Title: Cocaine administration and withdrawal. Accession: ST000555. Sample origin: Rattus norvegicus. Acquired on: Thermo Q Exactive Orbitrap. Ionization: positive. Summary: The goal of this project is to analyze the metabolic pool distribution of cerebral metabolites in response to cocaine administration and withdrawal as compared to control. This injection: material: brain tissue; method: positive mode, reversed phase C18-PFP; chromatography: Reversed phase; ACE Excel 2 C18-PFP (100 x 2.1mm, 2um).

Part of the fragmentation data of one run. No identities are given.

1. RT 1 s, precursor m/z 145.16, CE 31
| m/z | rel. int. |
|---|---|
| 85.15 | 999 |
| 127.06 | 537 |
| 86.19 | 62 |
| 103.21 | 51 |
| 99.16 | 49 |

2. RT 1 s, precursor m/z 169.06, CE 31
| m/z | rel. int. |
|---|---|
| 151.20 | 999 |
| 141.15 | 489 |
| 150.35 | 157 |
| 123.16 | 145 |
| 109.10 | 83 |
| 107.20 | 69 |
| 152.16 | 56 |
| 140.23 | 55 |
| 122.40 | 35 |

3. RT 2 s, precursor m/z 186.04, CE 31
| m/z | rel. int. |
|---|---|
| 169.97 | 999 |
| 167.06 | 479 |
| 110.10 | 381 |
| 169.00 | 360 |
| 168.09 | 234 |
| 142.96 | 176 |
| 157.10 | 149 |
| 139.15 | 122 |
| 120.09 | 108 |
| 95.15 | 88 |
| 104.08 | 82 |
| 123.20 | 76 |
| 151.14 | 66 |
| 77.15 | 59 |
| 140.11 | 57 |
| 111.12 | 55 |
| 149.08 | 54 |
| 158.09 | 49 |
| 126.16 | 40 |
| 138.22 | 35 |
| 125.06 | 32 |

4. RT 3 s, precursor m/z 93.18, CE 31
| m/z | rel. int. |
|---|---|
| 75.16 | 999 |
| 57.20 | 102 |

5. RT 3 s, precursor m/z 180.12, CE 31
| m/z | rel. int. |
|---|---|
| 163.07 | 999 |
| 134.14 | 755 |
| 133.14 | 598 |
| 162.10 | 534 |
| 152.17 | 187 |
| 138.25 | 176 |
| 135.11 | 162 |
| 161.22 | 117 |
| 151.02 | 78 |
| 132.15 | 73 |
| 145.04 | 63 |
| 137.15 | 48 |
| 123.12 | 40 |
| 105.10 | 37 |

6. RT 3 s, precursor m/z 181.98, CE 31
| m/z | rel. int. |
|---|---|
| 134.15 | 999 |
| 133.17 | 479 |
| 135.11 | 406 |
| 163.98 | 265 |
| 163.08 | 101 |
| 138.17 | 96 |
| 154.18 | 85 |
| 136.17 | 69 |
| 105.09 | 40 |
| 165.09 | 34 |

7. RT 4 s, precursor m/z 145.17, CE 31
| m/z | rel. int. |
|---|---|
| 85.14 | 999 |
| 127.13 | 585 |
| 86.14 | 61 |
| 99.20 | 56 |
| 103.13 | 50 |

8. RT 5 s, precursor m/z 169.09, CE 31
| m/z | rel. int. |
|---|---|
| 151.09 | 999 |
| 141.15 | 509 |
| 123.14 | 153 |
| 150.24 | 136 |
| 109.17 | 73 |
| 107.16 | 66 |
| 152.09 | 58 |
| 140.17 | 54 |

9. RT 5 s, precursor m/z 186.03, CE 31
| m/z | rel. int. |
|---|---|
| 170.01 | 999 |
| 167.08 | 609 |
| 110.08 | 432 |
| 169.07 | 378 |
| 168.25 | 337 |
| 157.07 | 145 |
| 139.09 | 138 |
| 120.09 | 131 |
| 143.12 | 129 |
| 104.05 | 99 |
| 123.21 | 96 |
| 140.21 | 83 |
| 95.14 | 78 |
| 77.07 | 68 |
| 151.21 | 60 |
| 149.16 | 59 |
| 111.17 | 57 |
| 158.17 | 56 |
| 126.19 | 34 |
| 138.05 | 33 |
| 153.07 | 32 |

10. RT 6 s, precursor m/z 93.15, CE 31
| m/z | rel. int. |
|---|---|
| 75.15 | 999 |
| 57.14 | 121 |

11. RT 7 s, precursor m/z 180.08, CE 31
| m/z | rel. int. |
|---|---|
| 163.05 | 999 |
| 133.15 | 543 |
| 134.14 | 498 |
| 162.06 | 410 |
| 152.18 | 224 |
| 135.16 | 165 |
| 138.17 | 143 |
| 161.06 | 114 |
| 151.05 | 109 |
| 132.23 | 81 |
| 105.15 | 45 |
| 145.03 | 44 |
| 164.12 | 39 |
| 123.11 | 31 |

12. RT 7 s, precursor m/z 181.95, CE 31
| m/z | rel. int. |
|---|---|
| 134.14 | 999 |
| 133.15 | 502 |
| 135.14 | 410 |
| 164.04 | 210 |
| 163.27 | 137 |
| 138.16 | 119 |
| 154.08 | 93 |
| 136.10 | 56 |
| 153.07 | 42 |
| 165.03 | 41 |
| 162.09 | 38 |

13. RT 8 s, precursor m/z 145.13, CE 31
| m/z | rel. int. |
|---|---|
| 85.14 | 999 |
| 127.07 | 533 |
| 86.19 | 67 |
| 99.08 | 56 |
| 103.11 | 55 |

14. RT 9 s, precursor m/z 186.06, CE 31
| m/z | rel. int. |
|---|---|
| 170.10 | 999 |
| 167.08 | 487 |
| 169.08 | 422 |
| 110.12 | 361 |
| 168.24 | 339 |
| 142.99 | 170 |
| 139.09 | 131 |
| 157.07 | 130 |
| 120.11 | 117 |
| 104.04 | 102 |
| 151.18 | 98 |
| 95.05 | 80 |
| 123.17 | 79 |
| 140.28 | 60 |
| 77.13 | 56 |
| 149.17 | 44 |
| 158.18 | 43 |
| 111.09 | 42 |
| 141.10 | 33 |
| 125.07 | 33 |
| 153.09 | 33 |

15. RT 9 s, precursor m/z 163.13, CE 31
| m/z | rel. int. |
|---|---|
| 107.09 | 999 |
| 89.16 | 297 |
| 146.00 | 237 |
| 145.11 | 225 |
| 117.13 | 211 |
| 132.03 | 195 |
| 134.00 | 124 |
| 101.01 | 74 |
| 105.09 | 67 |
| 144.15 | 65 |
| 135.07 | 64 |
| 130.99 | 58 |
| 147.13 | 55 |
| 118.03 | 51 |
| 119.02 | 47 |
| 116.41 | 37 |
| 136.05 | 36 |
| 127.19 | 32 |

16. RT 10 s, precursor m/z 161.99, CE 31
| m/z | rel. int. |
|---|---|
| 144.01 | 999 |
| 145.09 | 539 |
| 143.03 | 510 |
| 119.04 | 370 |
| 131.73 | 312 |
| 87.16 | 186 |
| 116.13 | 171 |
| 117.05 | 161 |
| 133.10 | 160 |
| 129.13 | 143 |
| 134.16 | 139 |
| 129.96 | 137 |
| 105.11 | 136 |
| 115.07 | 130 |
| 121.14 | 98 |
| 146.08 | 93 |
| 113.10 | 73 |
| 86.19 | 71 |
| 135.11 | 71 |
| 118.12 | 65 |
| 125.10 | 58 |
| 91.01 | 56 |
| 102.18 | 50 |
| 97.09 | 49 |
| 101.11 | 49 |
| 73.03 | 46 |
| 127.04 | 37 |
| 88.14 | 34 |

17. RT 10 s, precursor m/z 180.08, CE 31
| m/z | rel. int. |
|---|---|
| 163.10 | 999 |
| 134.16 | 628 |
| 133.15 | 506 |
| 162.08 | 461 |
| 152.10 | 232 |
| 138.25 | 183 |
| 161.14 | 161 |
| 135.17 | 133 |
| 151.01 | 115 |
| 132.20 | 56 |
| 145.04 | 46 |
| 105.19 | 39 |
| 147.05 | 38 |
| 164.22 | 36 |
| 137.11 | 33 |

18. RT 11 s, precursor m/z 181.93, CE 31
| m/z | rel. int. |
|---|---|
| 134.17 | 999 |
| 133.16 | 452 |
| 135.09 | 414 |
| 164.05 | 239 |
| 163.26 | 165 |
| 138.01 | 122 |
| 154.07 | 114 |
| 136.20 | 58 |
| 162.10 | 43 |
| 165.09 | 42 |
| 153.09 | 33 |

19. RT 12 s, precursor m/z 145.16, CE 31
| m/z | rel. int. |
|---|---|
| 85.13 | 999 |
| 127.08 | 538 |
| 86.11 | 61 |
| 103.10 | 49 |
| 99.10 | 44 |

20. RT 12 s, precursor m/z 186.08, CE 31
| m/z | rel. int. |
|---|---|
| 170.00 | 999 |
| 167.08 | 486 |
| 169.01 | 454 |
| 110.11 | 321 |
| 168.08 | 243 |
| 143.08 | 158 |
| 157.08 | 110 |
| 104.06 | 105 |
| 120.08 | 103 |
| 139.18 | 93 |
| 123.16 | 88 |
| 95.03 | 81 |
| 77.15 | 73 |
| 151.08 | 70 |
| 140.14 | 69 |
| 149.16 | 44 |
| 111.11 | 40 |
| 158.21 | 39 |
| 150.24 | 37 |

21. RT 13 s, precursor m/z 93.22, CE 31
| m/z | rel. int. |
|---|---|
| 75.15 | 999 |
| 57.09 | 85 |

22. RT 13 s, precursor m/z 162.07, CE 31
| m/z | rel. int. |
|---|---|
| 143.99 | 999 |
| 145.05 | 605 |
| 143.06 | 331 |
| 119.02 | 289 |
| 117.12 | 229 |
| 132.03 | 205 |
| 116.01 | 152 |
| 105.19 | 131 |
| 133.13 | 127 |
| 135.12 | 126 |
| 146.05 | 125 |
| 134.12 | 122 |
| 130.04 | 114 |
| 87.12 | 102 |
| 121.20 | 97 |
| 115.10 | 84 |
| 118.09 | 77 |
| 113.07 | 70 |
| 131.25 | 66 |
| 125.13 | 62 |
| 153.54 | 60 |
| 120.09 | 49 |
| 101.19 | 47 |
| 91.24 | 46 |
| 73.18 | 45 |
| 97.18 | 45 |
| 102.17 | 44 |
| 129.08 | 39 |

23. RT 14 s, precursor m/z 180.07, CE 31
| m/z | rel. int. |
|---|---|
| 163.04 | 999 |
| 134.12 | 648 |
| 133.16 | 582 |
| 162.08 | 522 |
| 152.12 | 228 |
| 138.25 | 191 |
| 135.20 | 166 |
| 161.03 | 112 |
| 151.03 | 103 |
| 132.30 | 71 |
| 105.16 | 60 |
| 164.15 | 48 |
| 145.10 | 48 |
| 123.14 | 37 |
| 137.03 | 35 |
| 165.07 | 31 |

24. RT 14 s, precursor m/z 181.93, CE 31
| m/z | rel. int. |
|---|---|
| 134.15 | 999 |
| 133.16 | 490 |
| 135.14 | 405 |
| 164.04 | 249 |
| 163.17 | 132 |
| 138.21 | 95 |
| 154.16 | 88 |
| 136.14 | 48 |
| 161.99 | 43 |
| 153.10 | 34 |
| 165.14 | 32 |

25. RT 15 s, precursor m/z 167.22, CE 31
| m/z | rel. int. |
|---|---|
| 121.11 | 999 |
| 149.11 | 918 |
| 139.07 | 381 |
| 120.14 | 253 |
| 150.18 | 250 |
| 123.17 | 183 |
| 138.14 | 156 |
| 107.20 | 148 |
| 148.16 | 130 |
| 125.18 | 128 |
| 135.09 | 95 |
| 122.10 | 94 |
| 109.21 | 88 |
| 140.17 | 77 |
| 126.15 | 73 |
| 124.18 | 68 |
| 131.17 | 66 |
| 105.10 | 63 |
| 97.31 | 59 |
| 136.12 | 47 |
| 95.17 | 40 |
| 111.29 | 36 |
| 81.24 | 32 |

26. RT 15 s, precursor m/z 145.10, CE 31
| m/z | rel. int. |
|---|---|
| 85.14 | 999 |
| 127.07 | 536 |
| 99.15 | 62 |
| 86.12 | 60 |
| 103.14 | 49 |

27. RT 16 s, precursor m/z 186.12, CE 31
| m/z | rel. int. |
|---|---|
| 170.07 | 999 |
| 169.07 | 494 |
| 167.08 | 451 |
| 110.10 | 344 |
| 168.27 | 296 |
| 142.99 | 161 |
| 157.12 | 140 |
| 120.01 | 112 |
| 139.10 | 108 |
| 123.22 | 102 |
| 104.19 | 96 |
| 95.12 | 79 |
| 151.05 | 76 |
| 140.15 | 68 |
| 111.19 | 61 |
| 77.15 | 60 |
| 158.22 | 53 |
| 126.12 | 43 |
| 149.15 | 36 |
| 125.13 | 35 |

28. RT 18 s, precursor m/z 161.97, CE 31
| m/z | rel. int. |
|---|---|
| 144.00 | 999 |
| 143.15 | 513 |
| 145.12 | 443 |
| 119.11 | 313 |
| 131.96 | 210 |
| 117.13 | 207 |
| 87.21 | 176 |
| 116.16 | 148 |
| 133.07 | 133 |
| 129.11 | 125 |
| 104.99 | 120 |
| 115.10 | 117 |
| 134.12 | 109 |
| 145.92 | 84 |
| 130.00 | 80 |
| 118.18 | 72 |
| 121.14 | 71 |
| 125.11 | 67 |
| 135.15 | 64 |
| 86.19 | 54 |
| 102.17 | 54 |
| 113.09 | 51 |
| 131.16 | 48 |
| 101.07 | 45 |
| 97.10 | 44 |
| 120.20 | 37 |
| 73.16 | 36 |
| 91.08 | 33 |

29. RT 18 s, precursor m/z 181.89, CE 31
| m/z | rel. int. |
|---|---|
| 134.15 | 999 |
| 133.14 | 464 |
| 135.12 | 392 |
| 164.04 | 231 |
| 163.13 | 133 |
| 154.08 | 94 |
| 138.16 | 71 |
| 136.12 | 42 |
| 152.95 | 40 |

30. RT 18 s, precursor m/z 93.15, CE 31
| m/z | rel. int. |
|---|---|
| 75.17 | 999 |
| 57.22 | 106 |

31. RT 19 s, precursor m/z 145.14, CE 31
| m/z | rel. int. |
|---|---|
| 85.11 | 999 |
| 127.10 | 518 |
| 86.18 | 61 |
| 99.10 | 45 |
| 103.11 | 44 |

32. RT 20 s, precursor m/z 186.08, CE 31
| m/z | rel. int. |
|---|---|
| 170.02 | 999 |
| 167.10 | 585 |
| 169.11 | 464 |
| 110.12 | 411 |
| 168.26 | 359 |
| 157.08 | 145 |
| 139.12 | 134 |
| 143.13 | 133 |
| 123.14 | 133 |
| 120.09 | 100 |
| 104.10 | 99 |
| 95.09 | 86 |
| 151.06 | 83 |
| 158.16 | 62 |
| 77.08 | 57 |
| 140.11 | 57 |
| 149.17 | 56 |
| 111.20 | 47 |
| 142.46 | 46 |
| 138.03 | 45 |
| 141.15 | 34 |
| 153.15 | 33 |
| 126.10 | 33 |

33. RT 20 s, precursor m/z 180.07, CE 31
| m/z | rel. int. |
|---|---|
| 163.10 | 999 |
| 134.14 | 559 |
| 162.09 | 513 |
| 133.14 | 496 |
| 152.10 | 261 |
| 138.23 | 161 |
| 135.24 | 153 |
| 161.10 | 145 |
| 151.01 | 116 |
| 132.15 | 68 |
| 145.12 | 46 |
| 105.02 | 40 |
| 164.22 | 34 |
| 123.17 | 32 |

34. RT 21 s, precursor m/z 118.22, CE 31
| m/z | rel. int. |
|---|---|
| 72.12 | 999 |
| 100.14 | 336 |
| 101.17 | 112 |
| 90.12 | 91 |
| 99.22 | 77 |
| 75.12 | 72 |
| 118.29 | 65 |
| 86.18 | 31 |
| 58.18 | 31 |
| 76.19 | 30 |

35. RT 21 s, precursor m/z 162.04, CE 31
| m/z | rel. int. |
|---|---|
| 144.01 | 999 |
| 145.03 | 463 |
| 143.12 | 413 |
| 119.08 | 338 |
| 132.02 | 230 |
| 116.08 | 173 |
| 117.16 | 171 |
| 133.15 | 163 |
| 105.15 | 141 |
| 115.08 | 116 |
| 134.14 | 111 |
| 87.13 | 109 |
| 130.00 | 109 |
| 121.06 | 103 |
| 146.02 | 95 |
| 135.17 | 81 |
| 113.14 | 79 |
| 131.25 | 65 |
| 129.10 | 60 |
| 86.34 | 56 |
| 102.04 | 46 |
| 118.16 | 39 |
| 91.11 | 32 |
| 97.21 | 31 |

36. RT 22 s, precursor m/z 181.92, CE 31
| m/z | rel. int. |
|---|---|
| 134.14 | 999 |
| 133.18 | 497 |
| 135.13 | 386 |
| 164.05 | 236 |
| 163.22 | 155 |
| 138.16 | 93 |
| 154.14 | 88 |
| 136.16 | 50 |
| 165.08 | 43 |
| 153.07 | 38 |
| 123.06 | 30 |

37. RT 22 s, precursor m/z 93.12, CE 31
| m/z | rel. int. |
|---|---|
| 75.13 | 999 |
| 57.20 | 85 |

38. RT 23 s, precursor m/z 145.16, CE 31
| m/z | rel. int. |
|---|---|
| 85.14 | 999 |
| 127.08 | 539 |
| 86.15 | 59 |
| 99.15 | 53 |
| 103.20 | 46 |

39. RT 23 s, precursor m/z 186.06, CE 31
| m/z | rel. int. |
|---|---|
| 170.02 | 999 |
| 167.14 | 522 |
| 169.13 | 455 |
| 110.11 | 360 |
| 168.23 | 271 |
| 143.10 | 188 |
| 157.13 | 137 |
| 120.09 | 127 |
| 139.14 | 120 |
| 104.04 | 105 |
| 95.14 | 89 |
| 123.17 | 78 |
| 77.06 | 73 |
| 140.11 | 68 |
| 151.19 | 61 |
| 158.23 | 51 |
| 111.24 | 46 |
| 149.22 | 46 |
| 138.19 | 38 |
| 153.02 | 36 |
| 150.37 | 34 |
| 100.13 | 30 |

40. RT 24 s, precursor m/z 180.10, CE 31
| m/z | rel. int. |
|---|---|
| 163.04 | 999 |
| 134.13 | 682 |
| 133.15 | 528 |
| 162.05 | 472 |
| 138.15 | 183 |
| 135.20 | 177 |
| 152.14 | 158 |
| 161.05 | 131 |
| 132.21 | 88 |
| 151.06 | 80 |
| 105.05 | 46 |
| 164.25 | 43 |
| 145.00 | 41 |
| 123.12 | 37 |

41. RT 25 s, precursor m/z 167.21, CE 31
| m/z | rel. int. |
|---|---|
| 121.11 | 999 |
| 149.06 | 750 |
| 139.11 | 365 |
| 120.10 | 273 |
| 150.14 | 218 |
| 125.09 | 161 |
| 123.16 | 141 |
| 107.23 | 139 |
| 138.20 | 131 |
| 140.21 | 110 |
| 105.18 | 104 |
| 111.09 | 85 |
| 148.11 | 83 |
| 122.23 | 78 |
| 124.10 | 77 |
| 109.21 | 71 |
| 136.12 | 57 |
| 134.98 | 56 |
| 126.12 | 55 |
| 95.13 | 44 |
| 131.29 | 42 |
| 97.12 | 31 |

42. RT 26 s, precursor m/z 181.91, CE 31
| m/z | rel. int. |
|---|---|
| 134.15 | 999 |
| 133.15 | 534 |
| 135.13 | 413 |
| 164.05 | 267 |
| 163.28 | 145 |
| 138.20 | 138 |
| 154.10 | 94 |
| 136.23 | 64 |
| 165.12 | 40 |
| 153.08 | 40 |
| 162.08 | 33 |

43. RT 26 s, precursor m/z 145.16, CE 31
| m/z | rel. int. |
|---|---|
| 85.15 | 999 |
| 127.06 | 557 |
| 86.11 | 68 |
| 99.16 | 55 |
| 103.08 | 54 |

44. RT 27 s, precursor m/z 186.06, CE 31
| m/z | rel. int. |
|---|---|
| 170.02 | 999 |
| 167.05 | 477 |
| 169.14 | 475 |
| 110.09 | 360 |
| 168.26 | 309 |
| 142.89 | 217 |
| 120.11 | 172 |
| 157.04 | 136 |
| 139.12 | 111 |
| 104.14 | 101 |
| 95.08 | 97 |
| 123.22 | 88 |
| 77.06 | 80 |
| 151.19 | 70 |
| 140.16 | 58 |
| 149.13 | 51 |
| 138.13 | 41 |
| 111.10 | 38 |
| 158.09 | 38 |

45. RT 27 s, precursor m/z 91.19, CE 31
| m/z | rel. int. |
|---|---|
| 73.11 | 999 |

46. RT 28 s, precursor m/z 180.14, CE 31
| m/z | rel. int. |
|---|---|
| 163.06 | 999 |
| 134.22 | 725 |
| 133.10 | 581 |
| 162.04 | 377 |
| 152.08 | 200 |
| 138.13 | 198 |
| 135.16 | 163 |
| 161.14 | 161 |
| 132.24 | 76 |
| 151.07 | 73 |
| 145.03 | 50 |
| 164.12 | 48 |
| 105.08 | 39 |
| 153.16 | 34 |
| 137.13 | 31 |

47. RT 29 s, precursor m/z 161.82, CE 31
| m/z | rel. int. |
|---|---|
| 143.99 | 999 |
| 143.02 | 518 |
| 131.83 | 300 |
| 87.14 | 252 |
| 119.05 | 212 |
| 114.98 | 188 |
| 133.11 | 187 |
| 145.05 | 180 |
| 117.16 | 176 |
| 116.11 | 134 |
| 129.20 | 109 |
| 130.08 | 104 |
| 134.10 | 103 |
| 125.12 | 65 |
| 73.14 | 56 |
| 145.99 | 51 |
| 113.13 | 51 |
| 120.10 | 48 |
| 105.10 | 46 |
| 101.06 | 45 |
| 162.06 | 38 |
| 102.16 | 38 |
| 135.01 | 36 |
| 99.18 | 34 |

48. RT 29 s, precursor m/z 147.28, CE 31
| m/z | rel. int. |
|---|---|
| 129.12 | 999 |
| 72.14 | 476 |
| 75.14 | 236 |
| 130.16 | 141 |
| 112.13 | 114 |
| 73.20 | 36 |
| 58.20 | 31 |

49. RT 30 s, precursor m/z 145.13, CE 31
| m/z | rel. int. |
|---|---|
| 85.11 | 999 |
| 127.06 | 579 |
| 136.74 | 97 |
| 86.10 | 67 |
| 99.09 | 65 |
| 103.19 | 47 |

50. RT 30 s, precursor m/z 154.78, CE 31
| m/z | rel. int. |
|---|---|
| 135.99 | 999 |
| 137.06 | 725 |
| 109.12 | 291 |
| 110.12 | 191 |
| 95.16 | 148 |
| 145.57 | 134 |
| 126.10 | 127 |
| 127.22 | 110 |
| 93.16 | 103 |
| 108.10 | 98 |
| 113.16 | 60 |
| 138.10 | 58 |
| 111.17 | 57 |
| 122.07 | 47 |
| 97.19 | 43 |
| 96.18 | 42 |
| 99.26 | 40 |
| 119.27 | 38 |
| 112.21 | 38 |
| 94.05 | 34 |
| 123.09 | 34 |
| 81.17 | 31 |

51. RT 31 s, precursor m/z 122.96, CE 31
| m/z | rel. int. |
|---|---|
| 104.94 | 999 |
| 81.13 | 647 |
| 95.18 | 443 |
| 79.15 | 234 |
| 94.27 | 127 |
| 57.27 | 117 |
| 67.25 | 116 |
| 123.05 | 91 |
| 106.14 | 41 |
| 113.32 | 39 |
| 115.29 | 32 |
| 114.65 | 30 |
